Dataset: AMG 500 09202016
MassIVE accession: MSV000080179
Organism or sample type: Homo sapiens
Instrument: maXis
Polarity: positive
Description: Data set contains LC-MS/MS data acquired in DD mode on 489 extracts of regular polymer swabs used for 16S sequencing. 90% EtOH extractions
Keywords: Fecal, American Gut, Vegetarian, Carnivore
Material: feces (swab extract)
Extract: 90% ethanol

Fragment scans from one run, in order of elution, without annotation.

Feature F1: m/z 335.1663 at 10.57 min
strong (>30%): 226.8964 335.1696
medium (5-30%): 113.9675 116.9615 151.0212 165.9745 166.0041 189.0437 193.0322 201.8626 206.0703 206.8819 256.8925 281.0955

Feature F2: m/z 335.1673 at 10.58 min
strong (>30%): 254.8919 333.1621 335.1650
medium (5-30%): 91.0539 138.9776 151.9739 214.9003 223.0428 226.8910 253.0648 274.8727 312.8626 315.8899 332.1822

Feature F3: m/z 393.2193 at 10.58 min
strong (>30%): 149.0284 327.1626 347.1865 348.1911
medium (5-30%): 179.0532 193.0661 321.7739 329.1803 342.2790 348.3302 353.1827 360.3797 365.1998 371.1888

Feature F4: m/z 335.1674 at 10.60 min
strong (>30%): 333.1508 335.1660
medium (5-30%): 135.0452 138.0150 151.9914 166.9772 170.0033 175.0197 179.0506 208.8858 227.2075 282.8845 309.8692 331.1327

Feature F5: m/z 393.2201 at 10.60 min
strong (>30%): 307.1369 329.1779 347.1845 348.1930 365.1989
medium (5-30%): 81.0703 149.0237 155.0148 179.0505 255.0617 311.1743 325.1534 336.1644 349.1937

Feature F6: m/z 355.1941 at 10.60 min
strong (>30%): 269.8536 276.8720 331.8562 355.1938
medium (5-30%): 107.9493 175.0034 180.0545 202.0461 240.8503 243.8458 259.8718 291.8670 293.8567 333.8493

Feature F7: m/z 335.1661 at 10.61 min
strong (>30%): 333.1612 335.1667
medium (5-30%): 140.9971 165.9688 166.0104 180.8917 190.8721 207.0707 225.0266 227.1995 232.8940 254.8821 267.0883 297.8590

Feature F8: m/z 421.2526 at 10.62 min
strong (>30%): 335.1679 355.1939 357.2071 375.2199 376.2199 393.2266
medium (5-30%): 152.9953 238.0354 279.3245 311.1254 353.1773 358.2072 392.1510 394.2276

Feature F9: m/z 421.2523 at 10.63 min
strong (>30%): 353.1824 355.1943 357.2104 375.2206 393.2382
medium (5-30%): 139.0102 149.0194 165.0000 255.0681 301.0576 335.1673 336.1787 351.1603 377.2454

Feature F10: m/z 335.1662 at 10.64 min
strong (>30%): 333.1509 335.1646
medium (5-30%): 181.0587 184.9901 207.0827 208.8804 226.8881 253.8762 282.8801 283.8766 286.8802 289.8746 331.1388 333.1787

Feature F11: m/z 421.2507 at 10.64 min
strong (>30%): 355.1914 357.2092 375.2141
medium (5-30%): 140.9989 149.0230 168.0179 188.0212 281.1087 335.1678 353.1781 357.7795 393.2306 393.9683 403.2549

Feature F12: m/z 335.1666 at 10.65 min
strong (>30%): 333.1509 335.1658
medium (5-30%): 188.0058 197.1239 207.0787 210.0025 253.8807 271.8661 281.8656 282.8903 286.8941 291.1253 328.8247 333.0974

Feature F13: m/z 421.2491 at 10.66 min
strong (>30%): 355.1958 375.2184
medium (5-30%): 146.9862 171.1407 193.0672 334.1599 337.1843 356.1991 357.2022 373.1691 373.2226 376.2261 393.2291 414.7693

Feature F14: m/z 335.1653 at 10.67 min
strong (>30%): 333.1546 335.1643
medium (5-30%): 162.0114 200.0285 213.8871 216.8924 227.1798 284.1011 299.2994 309.1337 310.8770 314.8598 320.3346 327.3487

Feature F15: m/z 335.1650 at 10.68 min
strong (>30%): 226.8944 333.1524 335.1658
medium (5-30%): 140.9999 165.0355 180.8887 181.0335 187.0022 201.0119 214.9935 242.8741 273.8755 276.8788 289.8706

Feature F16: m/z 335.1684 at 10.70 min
strong (>30%): 333.1562 335.1676
medium (5-30%): 164.9965 173.9976 190.8698 197.8892 199.0261 243.0743 250.8529 282.8861 286.8808 289.8788 309.9053 331.1424

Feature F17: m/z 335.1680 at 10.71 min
strong (>30%): 156.9956 179.0548 247.8474 282.8783 286.8807 310.9085 331.1356 333.1497 333.2016
medium (5-30%): 195.0641 199.0082 288.8790 310.8878 314.8683

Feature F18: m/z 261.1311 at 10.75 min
strong (>30%): 261.1320
medium (5-30%): 129.0533 175.9873 195.9790 220.9171 223.9070 226.8911 236.8913 237.0049 237.9493 247.8213 248.8945 258.1842 259.1173

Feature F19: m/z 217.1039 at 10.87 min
strong (>30%): 217.1044
medium (5-30%): 100.9629 129.9693 131.9723 154.9640 174.9851 176.0852 190.9563 193.9971 198.8938

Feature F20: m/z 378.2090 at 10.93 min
strong (>30%): 335.1645 355.1919
medium (5-30%): 333.1656 336.1678 337.1823 338.1876 353.1837 354.1919 356.1980
weak (<5%): 193.0687 213.0386 269.0858 331.1349 351.1630

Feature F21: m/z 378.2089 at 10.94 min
strong (>30%): 335.1648 355.1932
medium (5-30%): 165.0382 314.8580 332.8691 333.1446 336.1705 337.1840 353.1797 354.1946 356.1961 357.1979
weak (<5%): 189.0351 333.1778

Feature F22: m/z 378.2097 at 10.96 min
strong (>30%): 335.1668 355.1922
medium (5-30%): 337.1766 351.1643 353.1764 354.1835 356.1965
weak (<5%): 140.9995 151.0204 165.0010 179.0510 333.1664 336.1664 338.1830

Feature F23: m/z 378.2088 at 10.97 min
strong (>30%): 335.1660 355.1932
medium (5-30%): 336.1643 337.1818 353.1790 356.1973
weak (<5%): 86.9518 146.9901 152.9985 257.0839 333.1644 351.1658 354.1989 357.1889

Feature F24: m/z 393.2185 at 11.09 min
strong (>30%): 347.1907 365.1985
medium (5-30%): 100.9680 121.0325 155.0120 156.9908 229.8088 327.1617 329.1754 335.1733 336.1851 348.1923 366.1970 389.7920

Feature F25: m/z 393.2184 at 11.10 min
strong (>30%): 329.1752 347.1867 365.1984
medium (5-30%): 149.0202 154.9992 165.0371 240.0873 243.0668 255.0827 327.1632 345.1919 348.1893 349.1908 366.2036

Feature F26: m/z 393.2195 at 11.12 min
strong (>30%): 327.1680 329.1767 347.1840 365.1976
medium (5-30%): 115.9565 134.9596 149.0231 193.0291 209.0187 280.8484 286.1191 328.1642 333.2480 391.0876

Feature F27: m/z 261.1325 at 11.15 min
strong (>30%): 261.1297
medium (5-30%): 131.9716 166.9801 168.9238 179.0024 197.9371 198.9160 214.9315 219.9389 230.8695 236.9086 240.0259 250.9374 255.9137

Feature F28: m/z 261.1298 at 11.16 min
strong (>30%): 261.1307
medium (5-30%): 123.0732 126.0527 133.9907 171.0103 182.1493 187.9734 191.9798 199.1653 219.9180 224.8617 237.0693 237.9454 257.9849

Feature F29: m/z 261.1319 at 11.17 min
strong (>30%): 261.1307
medium (5-30%): 97.0952 114.9594 137.9539 161.8685 165.0013 169.8733 191.9826 208.8797 212.9903 213.8836 214.9273 236.9938 237.9468

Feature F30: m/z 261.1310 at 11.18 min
strong (>30%): 261.1299
medium (5-30%): 113.9654 174.9706 203.0647 214.9364 215.1292 236.8883 237.9575 254.8879 255.1006
weak (<5%): 131.9721 154.0463 226.8931 254.9945

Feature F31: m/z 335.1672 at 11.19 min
strong (>30%): 335.1659
medium (5-30%): 96.0889 126.9868 133.0849 152.9988 161.9914 164.9958 185.0123 211.2105 227.0517 256.0690 269.0804 274.0680 333.1575

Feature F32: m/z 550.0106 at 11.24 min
strong (>30%): 131.9721 133.9688
medium (5-30%): 90.0165 113.9620 114.0919 115.9682 160.9555 371.9544 413.3388 507.9991 526.4869 526.9902 527.5020 538.0165

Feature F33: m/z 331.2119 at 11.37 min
strong (>30%): 331.2133
medium (5-30%): 85.0673 85.1057 105.0688 118.9670 124.0853 129.0900 168.9245 190.8707 210.9803 255.9117 303.1240 312.1101 329.1923

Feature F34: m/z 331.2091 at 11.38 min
strong (>30%): 331.2067
medium (5-30%): 113.0999 131.9712 135.1155 164.0791 202.1021 207.1222 212.0039 216.0015 226.8888 267.2718 288.9903 327.0742 329.1952

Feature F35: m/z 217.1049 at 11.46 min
strong (>30%): 217.1039
medium (5-30%): 99.1150 123.0241 129.9743 135.9267 144.9815 151.9340 169.9491 173.1033 180.1434 204.9378

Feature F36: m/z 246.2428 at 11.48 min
strong (>30%): 246.2436
medium (5-30%): 91.0520 198.9645 202.2287 224.9627 227.0688 227.1772 244.2078
weak (<5%): 218.9637

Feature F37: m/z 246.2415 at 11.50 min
strong (>30%): 246.2442
medium (5-30%): 123.9567 131.9730 156.9750 163.1500 173.0099 218.9876 227.1882
weak (<5%): 196.9337 209.0958

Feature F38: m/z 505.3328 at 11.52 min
strong (>30%): 505.3321
medium (5-30%): 79.0533 85.0643 87.0535 102.9462 289.1817 361.2724 392.9231 489.0509 503.3133
weak (<5%): 95.0454 279.0630 328.0126 364.2847

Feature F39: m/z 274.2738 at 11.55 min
strong (>30%): 274.2763
medium (5-30%): 138.1105 197.9932 256.2607 264.9378
weak (<5%): 85.0618 147.1190 243.8938 247.1685

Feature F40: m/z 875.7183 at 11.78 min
strong (>30%): 283.2639 311.2944
medium (5-30%): 284.2664 312.2979
weak (<5%): 98.9838 313.3011

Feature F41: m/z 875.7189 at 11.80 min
strong (>30%): 283.2645 311.2950
medium (5-30%): 284.2659 312.2983

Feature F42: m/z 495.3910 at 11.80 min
strong (>30%): 98.9841
medium (5-30%): 100.9907 116.9933 142.0629 155.0086 175.1453 261.1400 267.1747 334.2177
weak (<5%): 109.0650 123.1069 251.1891 435.3676 438.2300

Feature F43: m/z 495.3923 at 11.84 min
strong (>30%): 98.9834
medium (5-30%): 116.9951 127.1494 147.0818 155.0111 184.0739 382.2419 435.3611
weak (<5%): 89.0590 95.0822 218.0919 335.2111 409.0771 447.1387

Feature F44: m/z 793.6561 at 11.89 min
strong (>30%): 793.6526
medium (5-30%): 283.2641
weak (<5%): 83.0864 97.1021 98.9837 164.9951 184.0733 284.2682 312.2950 355.2496 361.1716 431.0663 434.6828 520.5063

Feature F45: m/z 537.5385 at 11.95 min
strong (>30%): 282.2790 299.3046
medium (5-30%): 81.0666 198.9167 281.2965 283.2787 300.3191 537.5312
weak (<5%): 98.9798 110.9557 133.0852 251.0177 284.2782 521.5300

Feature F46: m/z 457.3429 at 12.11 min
strong (>30%): 457.3425
medium (5-30%): 162.9060 166.1207 213.1678 251.0775 289.1392 296.2050 322.7439 330.1852 413.1776 436.7943 452.9554 455.2678 455.3496

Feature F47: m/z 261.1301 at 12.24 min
strong (>30%): 261.1272
medium (5-30%): 84.0804 130.0842 162.0892 172.9860 193.0532 203.8777 220.1787 222.8889 236.2457 241.8869 249.9118

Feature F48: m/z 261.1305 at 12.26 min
strong (>30%): 261.1303
medium (5-30%): 202.8823 220.8620 255.8895
weak (<5%): 226.2318

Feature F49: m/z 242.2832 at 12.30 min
strong (>30%): 242.2819
medium (5-30%): 85.1012 149.1346 181.1626

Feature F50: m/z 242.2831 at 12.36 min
strong (>30%): 123.1160 242.2814
medium (5-30%): 85.0629 204.8803 208.8935 226.0445 228.9055 237.8806

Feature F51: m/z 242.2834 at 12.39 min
strong (>30%): 242.2853
medium (5-30%): 85.1019 160.9135 194.1867 213.9006 226.8932 236.8743

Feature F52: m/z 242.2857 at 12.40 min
strong (>30%): 242.2836
medium (5-30%): 102.0923 132.9966 231.8950

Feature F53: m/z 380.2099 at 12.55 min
strong (>30%): 174.9881 189.0062 355.1849 357.1967
medium (5-30%): 86.0964 140.9841 142.9976 145.0050 183.0362 185.0162 203.0186 337.1749 338.7475 339.1704

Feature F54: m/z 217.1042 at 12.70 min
strong (>30%): 217.1033
medium (5-30%): 81.0698 123.1161 133.9286 141.9566 151.9394 165.9699 174.9585 178.0098 183.0677 192.9543 201.0259

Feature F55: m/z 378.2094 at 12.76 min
strong (>30%): 335.1678 337.1750 355.1939 356.1937
medium (5-30%): 128.9617 132.0817 144.9600 227.1943 265.7330 266.9186 267.0681 351.1766 353.1855 354.1327

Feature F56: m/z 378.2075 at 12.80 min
strong (>30%): 335.1636 353.1807 355.1932 356.1974
medium (5-30%): 149.9420 157.0331 164.9964 177.0247 197.9860 207.0515 268.9277 337.1801 354.1744 357.1882

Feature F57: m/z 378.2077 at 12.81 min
strong (>30%): 335.1650 355.1915
medium (5-30%): 140.9997 169.0295 227.0417 255.0673 331.1420 333.1660 336.1683 337.1883 353.1865 354.1906 356.1924 376.2130

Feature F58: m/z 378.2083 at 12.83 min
strong (>30%): 335.1664 336.1692 355.1964
medium (5-30%): 167.0146 187.0411 205.0761 227.1976 333.1472 333.1820 337.1799 351.1603 353.1900 355.9395 356.1964

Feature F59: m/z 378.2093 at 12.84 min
strong (>30%): 355.1940
medium (5-30%): 84.9575 165.0342 165.9691 186.0219 239.0358 285.1473 297.1418 322.8375 335.1721 336.1659 337.1835 353.1996 356.1941

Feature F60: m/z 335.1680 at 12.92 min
strong (>30%): 333.1777 335.1663
medium (5-30%): 78.0365 133.9716 151.0241 152.9962 171.0111 178.9837 185.9285 189.0379 203.0540 207.0828 249.8483 331.0050

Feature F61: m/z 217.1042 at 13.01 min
strong (>30%): 217.1029
medium (5-30%): 86.9528 113.9672 129.9722 131.8956 131.9756 132.9728 133.9235 140.9826 140.9992 150.9824 168.9435 205.9779 215.0475
